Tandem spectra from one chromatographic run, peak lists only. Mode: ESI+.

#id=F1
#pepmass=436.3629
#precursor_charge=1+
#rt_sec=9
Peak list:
100.1124,100
436.3630,23
104.2866,16
73.4674,13
58.3156,13
65.4905,13
56.1476,12
78.1317,12

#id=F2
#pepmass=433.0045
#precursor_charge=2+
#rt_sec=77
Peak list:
268.9986,100
104.9927,81
186.9955,31
155.0708,10
83.0497,5
75.3454,4

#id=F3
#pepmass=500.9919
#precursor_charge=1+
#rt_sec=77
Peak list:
104.9928,100
186.9955,64
268.9987,62
418.9896,50
254.9833,22
433.0058,20
172.9799,13
351.0011,13
336.9858,10
500.9875,7
90.9776,5
451.3670,5
495.4582,5
445.2159,4

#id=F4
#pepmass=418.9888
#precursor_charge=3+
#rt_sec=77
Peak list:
104.9927,100
268.9984,85
186.9957,75
254.9828,73
172.9801,18
90.9772,7
411.1607,6
694.6651,5
114.3139,5
189.7184,5
217.4211,4
705.0023,4
175.9053,4
345.5389,4

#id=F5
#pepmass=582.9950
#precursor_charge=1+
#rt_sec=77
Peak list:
186.9958,100
104.9929,99
418.9885,54
433.0051,52
500.9917,48
268.9989,44
515.0047,20
254.9830,17
90.9776,9
93.1028,7
172.9804,7
93.0149,6
351.0040,6
266.1227,6

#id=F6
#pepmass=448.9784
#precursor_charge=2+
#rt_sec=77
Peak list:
284.9722,100
120.9665,28
202.9693,27
104.9928,9
268.9990,8
135.0031,6

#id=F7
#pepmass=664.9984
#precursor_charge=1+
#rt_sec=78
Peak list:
186.9955,100
500.9932,64
104.9928,59
515.0085,44
268.9977,23
433.0040,21
418.9893,11
172.9802,9
582.9909,5
664.9960,5
223.0965,4
203.9977,4

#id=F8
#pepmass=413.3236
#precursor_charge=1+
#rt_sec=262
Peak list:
413.3238,100
166.8817,1
100.0482,1
183.8653,1
83.0043,1
332.7485,1
284.0839,1
70.0765,1
100.0570,1

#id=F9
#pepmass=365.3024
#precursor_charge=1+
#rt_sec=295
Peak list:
365.3026,100
110.9216,2
323.3305,2
232.9393,1
224.9966,1
210.8980,1
71.9868,1

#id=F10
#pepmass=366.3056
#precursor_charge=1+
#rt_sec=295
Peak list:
366.3058,100
362.3223,2
331.2550,2
148.7450,2
74.7707,1
113.4965,1
141.7525,1
59.3164,1

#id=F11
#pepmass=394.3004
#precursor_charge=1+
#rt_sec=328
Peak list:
394.3008,100
110.9482,2
56.9821,2
370.7930,1

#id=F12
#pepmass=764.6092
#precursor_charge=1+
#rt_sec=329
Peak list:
394.3018,100
393.2972,97
614.6905,9
168.8993,8
86.0613,7
223.1424,7
281.1759,7
610.3209,7
60.8935,7
99.8663,6
76.0378,6

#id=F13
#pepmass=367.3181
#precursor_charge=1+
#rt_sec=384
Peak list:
367.3183,100
104.2774,2
322.8601,2
300.9104,2
178.3224,2
148.4778,1
75.7923,1

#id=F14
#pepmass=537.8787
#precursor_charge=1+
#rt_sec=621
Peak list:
95.9982,100
69.9907,90
394.9024,89
67.9604,83
58.9513,79

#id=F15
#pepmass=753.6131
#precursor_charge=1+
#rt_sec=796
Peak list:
184.0735,100
753.6148,68
86.0971,38
125.0001,25
98.9848,15
71.0737,13
60.0816,7

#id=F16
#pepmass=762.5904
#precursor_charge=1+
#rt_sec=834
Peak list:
184.0735,100
762.5927,91
86.0971,41
125.0001,31
185.0771,27
98.9848,18
71.0737,10
186.0785,9
87.1004,9
60.0818,8

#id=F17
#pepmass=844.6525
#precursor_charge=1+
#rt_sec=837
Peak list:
184.0733,100
786.6013,83
86.0970,39
125.0001,23
98.9847,11
71.0737,8
60.0815,4

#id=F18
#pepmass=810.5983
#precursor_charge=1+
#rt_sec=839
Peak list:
810.5978,100
184.0735,82
86.0971,32
125.0000,22
71.0737,11
98.9846,10
146.9820,6
60.0816,5
124.9903,3

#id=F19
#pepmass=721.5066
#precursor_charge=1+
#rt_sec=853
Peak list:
59.0611,100
721.5057,27

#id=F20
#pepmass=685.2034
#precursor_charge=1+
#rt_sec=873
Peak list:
685.2048,100
91.0581,52
114.0735,22
73.0475,22
360.0303,13
359.0291,12
430.0888,11
167.0555,11
239.0956,10
225.0433,9
429.0909,8
227.0231,7
355.0714,5
149.0448,5

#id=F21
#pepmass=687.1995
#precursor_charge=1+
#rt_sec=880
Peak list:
687.2023,100
91.0580,45
114.0739,24
73.0475,19
361.0269,10
360.0258,7
431.0882,6
432.0862,6
285.0102,6
93.0547,6
430.0864,6
362.0279,6
239.0942,6
227.0419,5

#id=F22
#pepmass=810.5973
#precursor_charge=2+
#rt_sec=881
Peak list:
810.5988,100
146.9817,23
86.0971,16
71.0736,5
95.0859,5
67.0549,3
69.0705,3
81.0705,3
71.0861,2
85.1015,2
57.0707,2
68.7482,2
109.1016,2
680.3906,2

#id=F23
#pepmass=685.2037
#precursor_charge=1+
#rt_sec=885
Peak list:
685.2046,100
91.0580,50
114.0738,25
73.0477,20
359.0284,12
360.0299,12
239.0953,11
167.0558,11
430.0906,10
225.0427,9
429.0908,8
285.0094,8
268.9794,6
299.0614,5

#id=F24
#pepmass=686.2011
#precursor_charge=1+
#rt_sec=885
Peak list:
686.2036,100
91.0580,47
114.0740,20
73.0474,15
361.0264,11
431.0880,10
225.0440,9
167.0555,8
359.0268,8
239.0943,8
360.0279,6
93.0549,6
438.3916,4
133.9214,4

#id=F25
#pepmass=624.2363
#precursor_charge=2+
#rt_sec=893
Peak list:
239.0950,100
91.0580,59
225.0431,58
624.2398,41
295.1034,40
369.1216,34
167.0556,33
73.0475,30
114.0737,27
299.0610,23
227.0237,20
221.0848,20
607.2082,18
443.1403,12

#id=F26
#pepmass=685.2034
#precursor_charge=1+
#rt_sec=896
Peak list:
685.2041,100
91.0580,48
114.0739,22
73.0476,17
359.0268,16
360.0290,12
167.0555,11
430.0909,10
225.0439,9
239.0952,8
429.0900,6
227.0223,6
226.0423,5
285.0097,5

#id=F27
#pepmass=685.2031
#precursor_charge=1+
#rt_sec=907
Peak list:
685.2043,100
91.0580,50
73.0476,24
114.0738,20
430.0894,13
225.0427,12
360.0282,11
359.0280,11
239.0947,9
167.0554,9
285.0082,7
227.0224,6
429.0873,5
300.0630,5

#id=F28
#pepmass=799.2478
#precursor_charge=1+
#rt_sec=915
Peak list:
59.0611,100

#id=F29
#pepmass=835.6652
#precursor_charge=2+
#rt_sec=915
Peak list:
835.6667,100
86.0970,12
652.5987,8
146.9815,8
71.0736,4
776.5928,3
303.8207,2
612.6091,2
436.1802,1
580.7099,1
62.6326,1
100.6010,1
188.6183,1
63.5023,1

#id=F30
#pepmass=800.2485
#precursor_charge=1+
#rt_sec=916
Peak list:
59.0612,100

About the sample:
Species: Mus musculus
MS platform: Thermo Q Exactive HF hybrid Orbitrap
Treatment: DON (6-diazo-5-oxo-L-norleucine)
Material: Cultured cells
Sample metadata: chromatography: HILIC; WatersTM CSH-C18 (2.1 x100 mm, 1.7 μm)
Title: Targeting Pancreatic Cancer Metabolic Dependencies through Glutamine Antagonism (Lipidomics mus musculus)
